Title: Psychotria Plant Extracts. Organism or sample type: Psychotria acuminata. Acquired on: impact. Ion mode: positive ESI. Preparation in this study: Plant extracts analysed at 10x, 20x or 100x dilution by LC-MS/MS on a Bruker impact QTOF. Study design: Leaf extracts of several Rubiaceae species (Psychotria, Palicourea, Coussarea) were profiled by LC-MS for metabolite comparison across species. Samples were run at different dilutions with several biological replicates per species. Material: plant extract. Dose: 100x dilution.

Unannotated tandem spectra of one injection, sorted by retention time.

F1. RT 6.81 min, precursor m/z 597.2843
strong (>30%): 208.0974 240.1223
medium (5-30%): 138.0554 139.0379 140.0744 141.0560 144.0840 149.0589 165.0570 167.0698 179.0700 180.0674 180.1035 181.0876 209.0988 210.1091 211.0980 222.1148 226.1078 229.1094 241.1250 258.1315 340.1572
weak (<5%): 109.0286 110.0631 121.0667 151.0752 152.1078 170.0962 171.1008 224.0893 227.1100 259.1448 385.1841 569.2279 594.2937

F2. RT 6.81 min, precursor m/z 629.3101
strong (>30%): 179.0715 211.0976 222.1119 240.1218 254.1400
medium (5-30%): 138.0551 139.0381 144.0808 149.0594 162.0969 170.0944 181.0845 183.0644 190.0865 208.0952 210.0727 212.1000 223.1198 224.1257 226.1095 236.0892 238.1067 241.1339 250.1059 255.1429 258.1331 272.1505 292.1296 293.1451 340.1521 352.1519 353.1616 370.1684 384.1834 385.1943 594.2921

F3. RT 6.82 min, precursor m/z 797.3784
strong (>30%): 188.0702 369.1442
medium (5-30%): 118.0670 144.0816 146.0605 170.0586 182.0812 189.0736 240.0842 287.1194 347.1449 367.1685 370.1480 371.1464 383.1560
weak (<5%): 130.0649 131.0678 171.0680 196.0954 214.1306 247.1398 254.1328 265.0398 272.1602 274.1306 283.2372 337.1176 372.1853 384.1618 425.2011 475.0288 481.2521 484.7645 507.6798 600.6851 797.3848

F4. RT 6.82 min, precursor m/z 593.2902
strong (>30%): 139.0393 170.0970 208.0965 211.0982 222.1148 226.1072 240.1257 258.1315 593.2860
medium (5-30%): 121.0662 123.0463 135.0480 138.0561 144.0809 155.0715 164.0678 178.0886 179.0722 180.1025 181.0522 181.0874 190.0839 192.1030 210.1137 221.1289 229.1065 238.0788 272.1429 274.1252 322.1466 340.1500 352.1510 384.1765 385.1864 429.2366 579.2750

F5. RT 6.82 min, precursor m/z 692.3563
strong (>30%): 264.1226 278.1375
medium (5-30%): 164.0718 165.0741 166.0863 178.0866 196.0935 221.1397 233.7685 259.1499 265.1247 265.2245 266.0969 266.1399 279.1402 281.9659 282.1145 292.1523 295.1353 296.1469 307.1421 308.1120 321.1852 335.1906 351.1552 352.1518 363.1996 365.2375 381.1789 413.2131 434.2737 491.9688 617.3326 648.3368
weak (<5%): 141.0474 239.1057

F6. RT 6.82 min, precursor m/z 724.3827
strong (>30%): 296.1485
medium (5-30%): 166.0873 196.0980 266.1348 297.1526 308.1206 312.1236
weak (<5%): 141.0534 150.0592 164.0646 167.0958 170.1002 178.0869 188.9592 197.1042 207.8028 222.0840 227.1398 264.1174 265.1273 266.0550 270.1578 284.1256 293.1637 298.1527 309.1511 324.1897 328.1121 342.1322 351.1545 375.2055 394.4839 470.1009 681.8694 683.3670 724.3727

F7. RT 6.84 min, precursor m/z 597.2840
strong (>30%): 208.0969 211.0965 240.1238
medium (5-30%): 138.0552 139.0387 140.0718 144.0816 152.1084 153.0562 156.0758 165.0519 167.0719 170.0975 179.0699 180.0999 181.0830 209.1024 222.1149 226.1088 229.1036 241.1235 258.1336 308.1286 322.1386 340.1561 341.1577 352.1580 353.1603 354.1712 385.1836 594.2785
weak (<5%): 141.0567 164.0708 164.1099 223.1193 228.1032

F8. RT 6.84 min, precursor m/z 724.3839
strong (>30%): 296.1507
medium (5-30%): 164.0686 166.0871 178.0852 182.0826 196.0964 266.1360 297.1529 308.1118 310.1628 312.1250 324.1838 351.1583
weak (<5%): 137.8639 144.0818 146.9401 158.0548 165.0489 179.0678 189.9343 222.1284 223.1503 236.1234 249.0990 250.1083 268.1508 301.6997 309.1260 321.1589 326.1342 328.1239 329.1192 352.1729 385.1628 398.8358 498.5636

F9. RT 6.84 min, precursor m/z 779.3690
strong (>30%): 188.0701 351.1342
medium (5-30%): 104.8575 114.9087 140.9848 144.0798 146.0601 160.0769 164.0710 170.0620 171.0941 189.0763 222.0779 231.1012 240.1160 307.0818 307.1456 335.1724 352.1398 354.0167 511.2778 524.7856
weak (<5%): 96.9873 106.0655 116.9897 146.1186 148.1198 155.0615 158.0642 170.0971 188.0245 191.0825 222.1010 230.0646 334.9138 545.2568

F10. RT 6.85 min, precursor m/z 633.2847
strong (>30%): 165.0555 210.1137 211.0989 222.1149 223.1147 236.0917 238.1093 250.1062 254.1350 255.1434 265.1522 307.1387
medium (5-30%): 96.9226 105.0757 149.0620 164.0768 170.0931 179.0714 180.0701 180.1051 194.1180 196.0941 207.1147 208.0971 210.0732 237.0992 251.1103 272.1591 276.0894 293.1475 315.1463 349.1489 371.1578 384.1944 414.1781 419.1962

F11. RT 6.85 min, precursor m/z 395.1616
strong (>30%): 144.0819
medium (5-30%): 108.0216 115.0564 117.0693 122.0944 139.1100 143.0727 146.0617 155.0599 156.0791 158.1010 163.8876 168.0799 180.0644 181.0765 194.0812 210.0738 217.0728 227.0827 243.1230 245.0989 251.1229 260.1118 261.0600 262.0800 265.9152 275.1198 284.1086 294.0604 303.1257 310.1306 333.1350 366.1227 378.1215 389.1040 391.1071

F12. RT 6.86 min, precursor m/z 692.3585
strong (>30%): 164.0725 264.1223 278.1399 296.1534 308.1111
medium (5-30%): 146.0596 146.9448 165.0771 170.1004 177.0892 178.0862 182.0820 196.0947 199.0713 208.8772 221.1275 223.1410 224.1558 225.1416 249.1776 250.1074 265.1240 266.1051 266.1368 279.1344 280.1127 281.1250 292.1569 296.1084 297.1481 309.1145 321.1341 321.1828 351.1621 352.1607 648.3708

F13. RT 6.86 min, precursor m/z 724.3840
strong (>30%): 296.1494
medium (5-30%): 123.0409 132.1180 148.0521 164.0689 165.0617 166.0810 167.0366 167.0571 180.1027 194.1153 196.0959 197.1042 223.0995 233.0903 254.1420 271.1426 273.1428 281.1151 292.1523 294.1024 296.1104 296.2762 297.1525 302.1045 308.1083 310.1653 312.1231 323.1631 324.1865 328.1172 329.1201 351.1597 352.1720 376.0964 438.8019

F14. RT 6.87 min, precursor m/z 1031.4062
strong (>30%): 208.0972 222.1091 240.1251
medium (5-30%): 108.0465 119.9597 130.0717 134.1042 137.0566 140.0835 141.0581 151.0800 153.0335 179.0697 180.1030 181.0905 183.0662 184.8857 186.0917 188.0710 210.1188 211.0935 223.1233 241.1214 257.7771 269.0386 337.1467 477.2522 499.4886 500.1677 618.1906 735.7856 788.2628 792.2950 793.2927 794.3204 858.7773

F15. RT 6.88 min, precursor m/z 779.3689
strong (>30%): 188.0707
medium (5-30%): 144.0820 146.0602 147.0706 164.0711 170.0601 189.0771 196.1004 240.1262 307.1430 351.1347 353.1438 378.2534
weak (<5%): 99.8543 101.8811 118.0689 126.8506 131.9832 136.9053 144.0475 153.1025 157.1155 166.0852 208.0985 255.1096 308.1460 328.1736 349.1541 352.1389 352.1919 380.1370 380.1719 394.2112 445.1537 498.9330 746.3782

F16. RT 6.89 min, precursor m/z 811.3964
strong (>30%): 146.0598 188.0714 196.0973 383.1602
medium (5-30%): 125.1015 131.1522 144.0823 147.0641 160.0730 166.0560 170.1001 176.0737 179.8278 181.1073 187.8883 189.0744 196.1784 196.2063 196.9597 197.0240 197.1060 208.0991 222.1117 240.1222 254.0979 277.0944 284.1994 297.0237 309.0981 358.0013 384.1650 385.1673 419.2467 445.6661 743.2279 811.4048

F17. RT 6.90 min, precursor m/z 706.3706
strong (>30%): 278.1381
medium (5-30%): 144.0775 156.0869 157.0731 159.1016 164.0715 170.1021 178.0847 179.0733 180.1108 185.0049 206.1107 211.0967 221.1273 223.0847 238.0942 249.1573 250.1035 254.1433 279.1440 280.1240 280.1556 288.0710 292.1478 294.0980 298.1395 308.1119 310.1569 312.0926 337.1380 337.1761 361.1488 391.2373 478.7406 487.1689 662.3796

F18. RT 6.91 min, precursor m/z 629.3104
strong (>30%): 179.0716 181.0847 211.0957 222.1116 240.1249 250.1078 254.1386
medium (5-30%): 138.0565 139.0400 144.0822 149.0599 151.0762 153.0541 158.0950 165.0577 170.0949 178.0847 180.0774 180.0943 190.0838 194.1140 195.1217 197.0794 208.0959 209.0997 223.1141 224.1280 225.1310 226.1060 238.1034 241.1281 255.1445 272.1492 340.1570 352.1561 353.1587

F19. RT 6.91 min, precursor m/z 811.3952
strong (>30%): 188.0711 196.0968 383.1597
medium (5-30%): 143.0721 144.0818 146.0609 147.0657 164.1782 166.1067 170.0573 189.0732 197.0970 209.0181 254.1034 264.8777 316.1036 335.0158 350.8744 353.1522 384.1672 392.1312 399.2216 399.7069 430.1193 627.1148
weak (<5%): 109.0709 137.0613 148.1901 166.0811 172.0692 321.1340 352.6849 367.1607 380.1717 397.1564 639.8231

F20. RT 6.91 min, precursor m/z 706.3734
strong (>30%): 164.0723 278.1381 279.1416
medium (5-30%): 103.0542 144.9422 145.0692 156.0843 165.0701 165.0924 178.0853 196.1058 197.1021 198.1009 208.1041 209.1016 210.1187 236.0838 249.1228 249.1650 250.1193 275.9557 277.1903 282.0860 291.2118 294.0942 305.1522 308.1093 313.1176 335.1785 335.2162 336.1980 337.1362 339.3979 375.4366 500.1693 674.3386

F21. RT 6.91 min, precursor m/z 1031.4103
strong (>30%): 208.0977 240.1248
medium (5-30%): 133.1012 138.0557 141.0581 147.0415 151.0775 162.1774 166.0605 172.0797 179.0678 186.9318 210.1129 211.0989 212.1025 213.1037 214.0839 240.0728 241.1182 242.1217 267.0491 281.1408 294.0980 308.1326 318.1131 319.1007 326.1287 353.1672 478.2135 502.9908 516.5523 588.8126 660.2313 674.2482 792.2856 1014.3875

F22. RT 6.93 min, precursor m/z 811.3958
strong (>30%): 146.0619 188.0706 196.0961 383.1592
medium (5-30%): 118.0647 144.0797 189.0729 197.0986 254.1002 384.1643
weak (<5%): 137.0914 142.0669 143.0744 145.0862 160.0854 166.0839 170.0602 211.0629 234.1520 280.1336 282.1961 294.0875 352.1927 371.1948 405.2285 411.1907 413.2243 419.1482 466.5684 538.6817 811.3909

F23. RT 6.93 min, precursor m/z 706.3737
strong (>30%): 278.1390
medium (5-30%): 139.0371 156.0695 164.0711 164.0951 170.0923 187.0514 190.0905 220.1009 221.1206 223.1427 226.0819 236.1736 252.1158 263.0924 269.1345 278.0854 279.1426 280.1202 280.1556 281.1228 294.0962 307.2037 308.1097 310.1643 323.1627 324.1509 335.1983 336.1530 337.1262 338.1385 340.1534 404.1274 444.9052 599.3873
weak (<5%): 129.1425

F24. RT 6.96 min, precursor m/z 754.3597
strong (>30%): 223.1429 308.1127 351.1568
medium (5-30%): 144.0824 148.0834 153.0702 167.0903 178.0845 179.0831 189.0929 191.1196 208.0981 221.1339 235.7411 240.1263 275.1298 291.9921 294.1103 296.1114 298.1178 307.1671 309.1190 310.1347 316.8893 319.1520 340.1321 340.1603 342.1157 343.1366 344.1567 351.2208 352.1595 353.1608 381.1867 385.1689 392.8523

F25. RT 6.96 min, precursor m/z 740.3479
strong (>30%): 196.0962 294.0977 310.1645 312.1265
medium (5-30%): 103.0555 144.0770 146.0583 164.0710 166.0869 168.1133 178.0920 180.1010 197.1007 204.1069 205.1685 224.0932 225.0864 238.1124 252.1266 277.1602 280.1203 293.1487 295.1021 311.1667 312.1641 313.1279 335.1830 337.0768 337.1383 338.1394 352.1522 352.1838 522.5535 541.1511 555.6833 738.3783

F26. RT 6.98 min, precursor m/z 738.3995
strong (>30%): 310.1644
medium (5-30%): 164.0696 178.0866 196.0967 294.1014 311.1692 312.1224
weak (<5%): 112.9247 131.0465 144.0784 163.0401 166.0838 170.0958 197.0998 231.7944 234.0878 236.1355 249.1623 257.0424 276.0911 281.1586 293.1531 303.1674 310.2332 311.8737 312.1672 313.1280 314.1334 325.1587 337.1482 338.1373 340.1588 422.2140 513.1829 642.2514 738.3952

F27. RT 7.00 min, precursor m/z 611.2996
strong (>30%): 179.0702 208.0971 211.0966 222.1121 240.1233 254.1386
medium (5-30%): 138.0552 139.0581 140.0695 147.0472 149.0600 165.0551 167.0697 180.0740 180.1007 181.0847 197.0811 209.0998 223.1180 224.1263 241.1269 255.1384 272.1486 322.1408 340.1524 352.1532 354.1706 611.2919
weak (<5%): 98.0958 109.0659 111.0438 154.0568 154.0865 210.1119 273.1544 384.1812

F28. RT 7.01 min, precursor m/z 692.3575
strong (>30%): 164.0674 178.0882 264.1220 266.1390 278.1383 292.1589 307.1639 308.1103 321.1809 351.1531 352.1553
medium (5-30%): 166.0860 167.0878 190.9806 208.1292 218.1535 222.1549 249.7431 250.1083 253.9534 264.1649 265.1193 277.1871 279.1376 294.0915 296.1107 296.1169 296.1468 309.1141 310.1642 322.1852 335.2030 353.1577 363.2106 381.1824 415.0550

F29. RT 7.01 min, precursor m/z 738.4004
strong (>30%): 310.1648
medium (5-30%): 107.1483 145.0800 152.0697 155.0737 164.0746 179.0731 181.9317 196.0977 197.0969 198.1006 215.0749 238.1583 249.1585 264.1167 266.1162 280.1541 294.1031 297.2256 310.0813 310.2075 311.1282 311.1685 312.1240 337.1412 337.1791 340.1422 354.1699 359.1086 369.1881 421.2136 422.2095 455.0884 461.1844 536.2639 646.6469

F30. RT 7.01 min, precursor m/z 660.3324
strong (>30%): 264.1228 278.1372 321.1783
medium (5-30%): 105.0688 136.1121 164.0714 166.0893 170.0935 178.0825 179.9903 190.7936 208.1383 222.1487 227.1095 236.1052 265.1287 266.1004 266.1401 267.1467 272.0416 277.1953 279.1420 280.1202 281.1230 291.1342 322.1275 322.1843 323.1639 352.1203 363.1813 381.1772 381.2159 434.2149 436.2245 495.2180 657.3290
